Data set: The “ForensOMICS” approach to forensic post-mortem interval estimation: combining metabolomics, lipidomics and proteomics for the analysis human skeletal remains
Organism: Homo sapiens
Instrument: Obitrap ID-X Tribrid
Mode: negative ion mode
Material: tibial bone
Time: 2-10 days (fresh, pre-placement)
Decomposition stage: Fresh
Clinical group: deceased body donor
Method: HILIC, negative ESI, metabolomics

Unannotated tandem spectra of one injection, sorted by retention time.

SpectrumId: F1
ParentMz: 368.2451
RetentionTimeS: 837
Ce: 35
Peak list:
    102.8826 : 28
    162.1852 : 38
    187.9411 : 42
    224.0761 : 60
    239.9820 : 34
    283.3048 : 38
    296.0966 : 47
    324.0918 : 100
END

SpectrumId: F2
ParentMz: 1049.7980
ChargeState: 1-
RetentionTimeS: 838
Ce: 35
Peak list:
    119.0803 : 52
    124.0894 : 61
    197.1967 : 66
    237.9738 : 75
    269.8092 : 80
    292.3085 : 100
    368.4064 : 92
    375.7165 : 92
    405.0397 : 80
    529.9332 : 83
    762.0180 : 82
END

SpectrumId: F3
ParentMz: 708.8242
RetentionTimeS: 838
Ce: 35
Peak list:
    82.0163 : 24
    164.9276 : 100
    174.9563 : 92
    178.1266 : 30
    211.0400 : 28
    242.9434 : 37
    300.9019 : 24
    310.9311 : 38
    320.7343 : 25
    364.6742 : 28
    368.8896 : 55
    589.6302 : 22
END

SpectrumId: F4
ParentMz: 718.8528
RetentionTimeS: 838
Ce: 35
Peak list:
    99.9216 : 19
    130.1099 : 18
    159.0153 : 17
    174.9564 : 100
    242.9429 : 38
    249.9421 : 19
    365.1818 : 20
    378.9185 : 24
    407.1580 : 19
    587.4614 : 19
    672.3639 : 29
END

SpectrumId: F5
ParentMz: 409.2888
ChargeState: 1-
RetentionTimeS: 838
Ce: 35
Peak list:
    70.0898 : 78
    89.9578 : 93
    139.8560 : 89
    155.0880 : 77
    165.0482 : 74
    224.0554 : 100
    333.6678 : 79
END

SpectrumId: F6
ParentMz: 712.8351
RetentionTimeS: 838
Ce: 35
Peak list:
    174.9562 : 66
    175.9282 : 18
    194.9737 : 18
    247.0520 : 16
    304.9146 : 100
    372.9007 : 32
    440.8900 : 49
    521.6169 : 18
END

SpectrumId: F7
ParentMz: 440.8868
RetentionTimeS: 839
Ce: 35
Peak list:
    77.1076 : 6
    100.8978 : 6
    128.8399 : 6
    146.9604 : 34
    174.9551 : 100
    238.7641 : 5
    292.7317 : 6
    304.9126 : 75
END

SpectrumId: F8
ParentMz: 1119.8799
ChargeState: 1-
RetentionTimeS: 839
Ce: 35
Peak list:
    123.0784 : 4
    174.9786 : 5
    324.1466 : 7
    350.1125 : 6
    486.7491 : 6
    905.8503 : 5
    941.7806 : 100
    1055.8718 : 11
END

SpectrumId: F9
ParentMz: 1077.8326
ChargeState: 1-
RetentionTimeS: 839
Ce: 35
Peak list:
    110.1518 : 5
    113.1246 : 4
    132.9210 : 5
    138.0976 : 6
    213.9910 : 7
    273.7330 : 7
    317.9463 : 7
    376.1544 : 8
    536.6593 : 7
    815.5981 : 7
    941.7799 : 100
    1013.8159 : 12
END

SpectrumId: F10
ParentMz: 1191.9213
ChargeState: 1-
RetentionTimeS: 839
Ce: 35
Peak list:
    119.0992 : 9
    130.8501 : 10
    321.8261 : 13
    658.0600 : 14
    759.5216 : 17
    825.3531 : 16
    868.1481 : 15
    925.9680 : 13
    993.7935 : 15
    1013.8201 : 100
    1055.8643 : 83
END

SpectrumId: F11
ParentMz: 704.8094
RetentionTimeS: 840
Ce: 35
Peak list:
    88.8756 : 54
    252.2037 : 52
    254.2937 : 50
    295.2626 : 54
    304.9145 : 100
    333.1878 : 62
    376.2229 : 59
    388.9366 : 58
    409.0253 : 55
    498.2654 : 55
END

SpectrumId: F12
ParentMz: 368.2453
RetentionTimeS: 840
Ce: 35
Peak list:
    85.0134 : 58
    95.9473 : 53
    129.8253 : 56
    224.0757 : 100
    254.0267 : 73
    324.0927 : 99
END

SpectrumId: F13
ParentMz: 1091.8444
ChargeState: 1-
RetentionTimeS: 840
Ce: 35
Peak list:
    103.8863 : 54
    104.8498 : 56
    198.7882 : 80
    221.2215 : 88
    234.1086 : 99
    339.0063 : 97
    359.7884 : 100
    599.8634 : 97
END

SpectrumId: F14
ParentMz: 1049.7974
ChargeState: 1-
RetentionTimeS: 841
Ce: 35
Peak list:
    109.9855 : 49
    112.1099 : 45
    121.9083 : 48
    149.0901 : 60
    171.1252 : 59
    185.8101 : 59
    206.1182 : 70
    248.8802 : 62
    286.3247 : 78
    525.8088 : 82
    815.1807 : 88
    859.4384 : 80
    946.5191 : 100
    1002.9022 : 73
END

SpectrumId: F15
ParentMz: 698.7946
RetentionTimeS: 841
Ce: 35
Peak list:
    108.6114 : 8
    119.4058 : 8
    123.6572 : 7
    162.2692 : 8
    164.9278 : 10
    173.4076 : 100
    179.4326 : 8
    238.7027 : 8
    369.6634 : 9
    401.6135 : 10
    430.5938 : 8
    636.3876 : 8
END

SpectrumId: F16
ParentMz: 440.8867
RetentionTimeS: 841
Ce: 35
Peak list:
    108.1476 : 5
    140.1486 : 6
    146.9603 : 38
    174.9551 : 89
    210.2069 : 6
    211.9173 : 6
    304.9125 : 100
    419.0802 : 6
END

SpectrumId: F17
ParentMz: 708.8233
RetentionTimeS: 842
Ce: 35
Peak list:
    135.8493 : 48
    164.9271 : 72
    174.9558 : 95
    232.9143 : 63
    242.9432 : 82
    345.2064 : 56
    362.2848 : 56
    364.2673 : 53
    368.8903 : 100
    462.3078 : 56
    599.4023 : 68
    615.4206 : 58
END

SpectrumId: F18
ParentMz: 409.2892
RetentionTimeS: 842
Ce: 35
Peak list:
    76.8747 : 78
    123.1635 : 85
    171.9700 : 95
    190.1860 : 100
    223.9276 : 100
    269.1051 : 97
END

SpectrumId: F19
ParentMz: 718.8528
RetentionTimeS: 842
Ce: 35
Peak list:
    83.0411 : 16
    85.0301 : 18
    94.8770 : 20
    98.0657 : 18
    174.9564 : 100
    242.9437 : 54
    262.3095 : 17
    304.1388 : 16
    310.1709 : 18
    310.8414 : 18
    310.9310 : 28
    405.7243 : 21
    459.0928 : 23
    460.2397 : 19
    482.4682 : 18
    534.6779 : 23
    639.2216 : 20
END

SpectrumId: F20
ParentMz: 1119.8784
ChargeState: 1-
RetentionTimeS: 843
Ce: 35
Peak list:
    112.9051 : 4
    155.0841 : 4
    229.8282 : 5
    352.2585 : 5
    763.4175 : 6
    941.7803 : 100
    1055.8738 : 10
    1099.7583 : 5
END

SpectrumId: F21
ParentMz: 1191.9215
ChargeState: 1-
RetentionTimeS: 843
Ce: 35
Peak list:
    142.1698 : 10
    145.0253 : 10
    206.1942 : 11
    286.0566 : 14
    334.3607 : 12
    335.2119 : 13
    349.2502 : 12
    524.5775 : 15
    712.2373 : 14
    926.4718 : 15
    998.7914 : 17
    1014.8223 : 100
    1056.8691 : 59
    1060.4172 : 15
END

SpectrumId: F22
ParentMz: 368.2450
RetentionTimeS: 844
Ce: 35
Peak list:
    65.0591 : 31
    72.9642 : 28
    79.0908 : 32
    101.9511 : 29
    199.0452 : 35
    208.0220 : 31
    324.0921 : 100
    339.8859 : 34
    352.2701 : 30
END

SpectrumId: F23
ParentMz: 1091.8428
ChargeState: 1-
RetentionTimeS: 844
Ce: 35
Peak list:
    135.1666 : 57
    173.9269 : 81
    393.8841 : 100
    459.2500 : 81
    477.4022 : 87
    612.9969 : 90
    797.8398 : 88
    916.4380 : 89
    1013.8556 : 84
END

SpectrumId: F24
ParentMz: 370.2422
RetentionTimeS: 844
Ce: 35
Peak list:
    68.9952 : 76
    90.9477 : 42
    112.9850 : 100
    124.0207 : 40
    142.8792 : 50
    319.3894 : 58
    327.8125 : 47
    329.1750 : 42
    337.1243 : 50
END

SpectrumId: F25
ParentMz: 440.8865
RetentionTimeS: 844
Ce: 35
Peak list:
    77.9165 : 6
    93.9404 : 5
    146.9604 : 34
    174.9551 : 100
    225.0789 : 5
    239.8275 : 5
    241.1622 : 6
    291.2356 : 5
    304.9125 : 87
    408.7875 : 6
END

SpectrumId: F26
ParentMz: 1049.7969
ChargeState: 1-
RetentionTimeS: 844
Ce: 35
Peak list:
    104.0782 : 44
    116.0664 : 62
    158.1616 : 64
    216.9798 : 71
    265.2588 : 96
    276.7556 : 84
    519.0674 : 88
    522.9089 : 88
    648.5190 : 100
    710.6293 : 89
    804.5932 : 91
END

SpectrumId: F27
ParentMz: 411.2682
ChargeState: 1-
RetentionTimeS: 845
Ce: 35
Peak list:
    78.9182 : 100
    88.9394 : 43
    170.8549 : 39
    171.2098 : 36
    182.8506 : 35
    235.9510 : 36
END

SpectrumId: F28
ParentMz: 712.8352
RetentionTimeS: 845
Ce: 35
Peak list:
    169.8669 : 21
    174.9564 : 79
    304.9144 : 100
    372.9014 : 27
    395.9648 : 20
    396.4776 : 18
    518.8630 : 22
END

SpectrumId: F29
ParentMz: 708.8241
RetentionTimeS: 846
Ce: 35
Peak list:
    164.9276 : 100
    174.9561 : 88
    195.9591 : 40
    232.9154 : 46
    368.8879 : 64
    428.0348 : 39
    510.5608 : 41
    519.5508 : 36
    589.4669 : 45
END

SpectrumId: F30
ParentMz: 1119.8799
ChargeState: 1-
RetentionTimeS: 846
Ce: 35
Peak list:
    128.9337 : 3
    172.9204 : 4
    192.0858 : 4
    292.7133 : 5
    941.7804 : 100
    1055.8634 : 11
END

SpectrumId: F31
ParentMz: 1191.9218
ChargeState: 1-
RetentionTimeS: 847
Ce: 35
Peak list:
    212.8758 : 15
    267.2988 : 16
    300.8609 : 17
    348.0952 : 17
    433.7010 : 19
    481.1570 : 15
    487.3681 : 18
    647.2629 : 16
    680.5741 : 15
    706.7192 : 15
    801.3467 : 18
    877.5715 : 17
    903.2480 : 17
    997.7930 : 22
    1013.8191 : 100
    1055.8638 : 80
END

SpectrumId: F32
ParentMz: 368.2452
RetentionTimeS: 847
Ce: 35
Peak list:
    63.0853 : 30
    67.0719 : 28
    82.0817 : 27
    124.0214 : 32
    224.0762 : 62
    240.9262 : 27
    243.2430 : 34
    252.9761 : 30
    296.0982 : 37
    324.0914 : 100
END

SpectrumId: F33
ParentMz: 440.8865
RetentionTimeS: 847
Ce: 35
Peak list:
    146.9604 : 28
    160.8854 : 5
    174.9551 : 100
    249.7466 : 5
    304.9125 : 73
END

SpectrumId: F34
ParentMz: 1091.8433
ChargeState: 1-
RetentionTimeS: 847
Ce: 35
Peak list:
    106.1461 : 60
    108.9276 : 77
    120.0690 : 63
    136.0509 : 68
    205.8699 : 85
    232.7557 : 85
    299.1693 : 83
    318.7606 : 98
    432.4457 : 90
    651.9047 : 90
    812.3917 : 100
    1013.1102 : 97
END

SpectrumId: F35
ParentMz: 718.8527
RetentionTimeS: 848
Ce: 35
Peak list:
    174.9563 : 100
    242.9436 : 32
    310.9318 : 19
    378.9176 : 33
    456.8758 : 18
    538.5607 : 20
    550.0882 : 17
    554.4447 : 18
    672.3610 : 26
END

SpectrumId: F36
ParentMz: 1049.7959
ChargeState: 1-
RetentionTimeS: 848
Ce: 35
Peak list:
    109.9814 : 52
    116.8530 : 60
    196.1060 : 83
    641.7585 : 93
    686.0994 : 92
    740.1368 : 92
    757.4062 : 100
END

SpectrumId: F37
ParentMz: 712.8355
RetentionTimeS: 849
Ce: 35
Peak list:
    97.9934 : 19
    99.8713 : 20
    174.9562 : 60
    184.8175 : 21
    223.9152 : 20
    231.1907 : 21
    263.2342 : 24
    304.9142 : 100
    372.9016 : 35
    449.7164 : 22
END

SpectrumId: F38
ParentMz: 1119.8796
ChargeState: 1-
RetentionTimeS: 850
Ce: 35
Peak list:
    125.9781 : 3
    142.1207 : 3
    169.0218 : 4
    180.2123 : 3
    218.9239 : 3
    331.3493 : 4
    356.7127 : 5
    508.3520 : 4
    542.0587 : 4
    547.0448 : 5
    941.7797 : 100
    1055.8682 : 11
END

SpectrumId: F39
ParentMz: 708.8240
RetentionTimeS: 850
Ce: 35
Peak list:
    81.8936 : 37
    102.8666 : 39
    104.9538 : 40
    109.9138 : 43
    112.9578 : 43
    120.0403 : 49
    144.1608 : 41
    164.9271 : 81
    174.9562 : 100
    207.2068 : 43
    222.0781 : 46
    232.9144 : 64
    265.2080 : 42
    321.6955 : 44
    336.2279 : 41
    361.0414 : 40
    368.8891 : 77
    385.8478 : 51
    409.3939 : 41
    429.8360 : 39
    591.8129 : 45
    619.4330 : 43
END

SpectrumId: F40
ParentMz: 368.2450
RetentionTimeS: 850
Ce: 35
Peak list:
    147.9903 : 41
    199.0443 : 67
    224.0757 : 100
    291.1715 : 39
    296.0979 : 76
    315.1406 : 40
    324.0914 : 98
    347.7939 : 40
END

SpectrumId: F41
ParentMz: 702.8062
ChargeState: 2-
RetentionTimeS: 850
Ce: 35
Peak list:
    135.7408 : 10
    139.0660 : 10
    147.2879 : 11
    147.2976 : 24
    147.3064 : 38
    147.3168 : 43
    147.3258 : 15
    147.3355 : 17
    147.3521 : 13
    156.3454 : 13
    160.1887 : 10
    172.2494 : 12
    173.4071 : 100
    174.9549 : 16
    181.3527 : 12
    201.5230 : 13
    224.5211 : 11
    294.8836 : 29
    304.9119 : 43
    328.3645 : 14
    498.8443 : 19
    550.5867 : 14
    591.5285 : 15
    596.7379 : 13
    927.6075 : 14
    1037.2913 : 14
    1085.3528 : 15
    1387.4833 : 18
END

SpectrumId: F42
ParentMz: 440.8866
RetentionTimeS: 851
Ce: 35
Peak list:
    146.9604 : 25
    174.9551 : 100
    276.8707 : 6
    304.9126 : 80
    367.0228 : 5
    374.1248 : 6
    419.6953 : 5
END

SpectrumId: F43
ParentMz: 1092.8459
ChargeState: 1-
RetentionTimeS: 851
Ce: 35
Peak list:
    108.9912 : 51
    116.8770 : 56
    121.8875 : 53
    147.1124 : 79
    257.8631 : 89
    307.0944 : 81
    567.9031 : 83
    903.3098 : 100
    1013.9866 : 100
END

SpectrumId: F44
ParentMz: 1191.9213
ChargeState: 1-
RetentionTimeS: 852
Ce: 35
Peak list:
    112.9282 : 12
    122.0418 : 10
    183.7910 : 15
    231.7921 : 15
    338.3509 : 16
    440.3953 : 18
    554.5434 : 19
    791.4849 : 16
    810.3457 : 16
    909.5519 : 16
    957.2253 : 16
    1014.8218 : 100
    1056.8707 : 84
END

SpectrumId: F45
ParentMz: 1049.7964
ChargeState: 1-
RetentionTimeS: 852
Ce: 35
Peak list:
    116.9316 : 55
    292.2679 : 77
    314.8401 : 83
    319.9240 : 89
    519.2260 : 85
    555.2941 : 89
    555.9086 : 99
    594.3325 : 88
    695.3962 : 93
    697.6284 : 100
END

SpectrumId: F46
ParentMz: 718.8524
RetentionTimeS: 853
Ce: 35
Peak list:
    99.1105 : 20
    111.9393 : 19
    128.1427 : 23
    174.9561 : 100
    216.2522 : 25
    242.9430 : 51
    308.1491 : 21
    310.9312 : 47
    378.9165 : 44
    389.9970 : 25
    399.4444 : 25
    672.3625 : 27
END

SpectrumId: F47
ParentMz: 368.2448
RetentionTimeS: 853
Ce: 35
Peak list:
    73.9946 : 52
    76.0843 : 55
    133.1067 : 51
    143.0789 : 46
    167.1272 : 47
    180.7847 : 58
    197.0455 : 58
    224.0769 : 100
    244.1021 : 51
    296.0974 : 67
    324.0906 : 96
END

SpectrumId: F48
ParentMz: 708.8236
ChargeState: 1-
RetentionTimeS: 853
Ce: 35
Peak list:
    81.0359 : 37
    164.9274 : 100
    166.8298 : 40
    174.9561 : 93
    232.9140 : 67
    234.8674 : 39
    317.8431 : 33
    352.8439 : 36
    357.0438 : 42
    368.8873 : 39
    468.1867 : 36
    495.4229 : 34
    604.1446 : 38
    692.8412 : 36
END

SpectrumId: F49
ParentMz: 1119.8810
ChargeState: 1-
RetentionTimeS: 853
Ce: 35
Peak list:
    105.0819 : 4
    105.1071 : 4
    131.8515 : 3
    131.8612 : 3
    168.1440 : 4
    189.0801 : 4
    941.7805 : 100
    1102.6318 : 7
END

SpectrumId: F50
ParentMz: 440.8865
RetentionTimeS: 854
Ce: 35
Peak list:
    102.8840 : 6
    146.9603 : 33
    169.9383 : 6
    174.9551 : 100
    215.2699 : 7
    236.9078 : 5
    304.9126 : 87
    322.2631 : 6
END

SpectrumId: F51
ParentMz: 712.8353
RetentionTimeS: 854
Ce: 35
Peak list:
    98.9073 : 17
    115.0865 : 21
    174.9562 : 59
    234.9060 : 19
    246.0569 : 19
    286.0558 : 16
    299.2561 : 22
    304.9150 : 100
    418.0421 : 17
    429.2059 : 18
    440.8898 : 26
    471.1635 : 22
    503.1022 : 18
END
